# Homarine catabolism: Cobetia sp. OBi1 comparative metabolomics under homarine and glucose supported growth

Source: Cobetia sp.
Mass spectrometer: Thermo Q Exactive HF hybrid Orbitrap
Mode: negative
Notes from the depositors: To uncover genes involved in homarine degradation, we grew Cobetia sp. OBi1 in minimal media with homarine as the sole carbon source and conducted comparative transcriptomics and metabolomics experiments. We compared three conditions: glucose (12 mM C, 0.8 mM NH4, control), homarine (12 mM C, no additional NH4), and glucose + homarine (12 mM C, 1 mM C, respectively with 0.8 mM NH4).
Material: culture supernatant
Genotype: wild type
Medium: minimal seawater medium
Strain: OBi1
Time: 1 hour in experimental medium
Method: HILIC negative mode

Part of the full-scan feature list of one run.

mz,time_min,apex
211.074,21.05,9.4e4
153.030,21.05,7.5e4
84.044,21.05,6.1e4
376.862,21.05,6.1e4
93.020,21.06,1.5e5
203.057,21.06,1.3e5
204.913,21.06,9.5e4
165.019,21.06,9.1e4
131.044,21.06,6.9e4
97.003,21.06,5.9e4
176.065,21.08,6.0e4
212.875,21.09,1.2e5
325.185,21.09,8.7e4
200.957,21.09,6.7e4
214.082,21.11,5.2e5
117.020,21.11,1.9e5
137.046,21.11,1.9e5
156.908,21.11,1.6e5
137.054,21.11,1.2e5
149.054,21.11,1.1e5
218.068,21.11,1.1e5
220.084,21.11,9.2e4
123.030,21.11,8.9e4
126.019,21.11,7.7e4
124.054,21.11,7.3e4
227.150,21.13,1.3e5
246.100,21.14,8.6e4
61.017,21.14,8.3e4
185.046,21.14,7.0e4
188.094,21.14,6.6e4
157.011,21.16,1.7e5
170.047,21.16,8.2e4
283.630,21.16,8.1e4
152.035,21.16,8.1e4
167.057,21.16,7.1e4
116.034,21.17,8.1e4
76.969,21.19,3.0e5
230.069,21.19,1.1e5
182.057,21.19,9.9e4
146.024,21.19,8.7e4
102.019,21.19,7.6e4
198.954,21.19,7.4e4
215.083,21.19,6.6e4
108.032,21.19,6.2e4
135.035,21.20,8.7e4
82.960,21.22,9.5e4
204.913,21.22,8.3e4
154.025,21.22,6.2e4
235.122,21.25,7.7e4
215.068,21.26,9.2e4
160.070,21.26,6.9e4
116.024,21.28,3.0e5
243.100,21.28,1.5e5
241.085,21.28,1.1e5
239.105,21.28,1.1e5
189.041,21.28,8.9e4
234.100,21.28,8.3e4
218.105,21.28,7.8e4
123.038,21.28,7.6e4
63.961,21.28,7.1e4
135.038,21.28,7.0e4
133.040,21.30,3.7e5
176.046,21.30,1.4e5
162.078,21.30,1.3e5
143.036,21.30,1.3e5
211.280,21.30,1.2e5
97.003,21.30,1.1e5
93.045,21.30,9.5e4
246.100,21.30,8.3e4
206.068,21.30,7.2e4
115.003,21.30,6.4e4
95.060,21.30,6.2e4
172.051,21.31,1.2e5
229.084,21.31,1.1e5
147.056,21.31,1.0e5
61.017,21.31,9.5e4
220.084,21.31,9.1e4
93.017,21.31,6.8e4
84.044,21.33,9.3e4
283.630,21.33,7.8e4
394.851,21.33,6.8e4
311.169,21.33,6.7e4
112.985,21.34,8.9e4
136.014,21.34,8.1e4
112.051,21.34,6.5e4
158.016,21.36,8.3e4
102.055,21.37,8.5e4
155.046,21.40,1.2e5
206.163,21.40,8.8e4
154.959,21.40,7.1e4
99.055,21.40,6.7e4
215.094,21.40,6.1e4
104.024,21.42,2.0e5
246.930,21.42,1.5e5
79.029,21.42,1.2e5
71.013,21.42,9.1e4
188.094,21.42,8.9e4
256.237,21.42,8.5e4
230.068,21.42,8.4e4
61.009,21.42,8.4e4
180.041,21.42,7.8e4
237.125,21.42,7.0e4
139.014,21.42,6.9e4
96.044,21.42,6.7e4
112.003,21.42,6.3e4
84.019,21.45,2.7e5
76.987,21.45,2.6e5
94.004,21.45,2.5e5
117.020,21.45,1.9e5
116.034,21.45,1.2e5
122.071,21.45,7.6e4
119.035,21.45,6.6e4
108.044,21.47,8.8e4
288.887,21.48,7.6e4
61.115,21.50,1.7e5
157.011,21.50,1.4e5
61.017,21.51,8.7e4
198.023,21.51,7.3e4
117.091,21.51,6.1e4
196.935,21.53,1.1e5
146.024,21.53,8.8e4
227.147,21.54,1.0e5
314.887,21.56,8.6e4
93.045,21.56,6.8e4
354.879,21.57,7.2e4
93.018,21.57,6.8e4
139.062,21.57,5.9e4
112.051,21.59,9.1e4
231.089,21.59,8.1e4
95.060,21.59,7.1e4
267.100,21.59,7.1e4
117.019,21.61,2.0e5
154.061,21.61,1.8e5
190.062,21.61,1.2e5
135.038,21.61,8.9e4
96.044,21.61,8.4e4
190.081,21.61,7.0e4
124.040,21.61,7.0e4
165.019,21.62,1.1e5
152.035,21.62,9.3e4
172.070,21.62,7.1e4
394.851,21.62,6.4e4
168.961,21.62,6.2e4
123.038,21.65,6.4e4
248.079,21.65,6.3e4
99.008,21.67,7.9e4
325.185,21.68,7.2e4
148.062,21.70,7.9e4
132.039,21.70,7.6e4
246.100,21.70,6.8e4
188.954,21.70,6.6e4
107.037,21.71,1.2e5
108.032,21.73,9.0e4
189.041,21.73,8.6e4
220.084,21.75,1.2e5
215.094,21.75,1.2e5
143.036,21.75,1.1e5
253.085,21.75,8.4e4
188.094,21.75,8.4e4
259.095,21.75,7.8e4
221.068,21.75,7.6e4
214.082,21.76,4.2e5
311.169,21.76,1.0e5
226.073,21.76,9.1e4
92.013,21.76,6.4e4
194.952,21.76,6.3e4
117.020,21.78,1.4e5
215.068,21.78,9.4e4
112.051,21.78,6.6e4
185.010,21.79,8.9e4
144.975,21.81,1.1e5
144.020,21.81,7.0e4
85.003,21.81,6.0e4
256.891,21.82,7.8e4
102.019,21.84,9.6e4
314.887,21.84,6.8e4
118.004,21.84,6.0e4
124.051,21.87,5.0e5
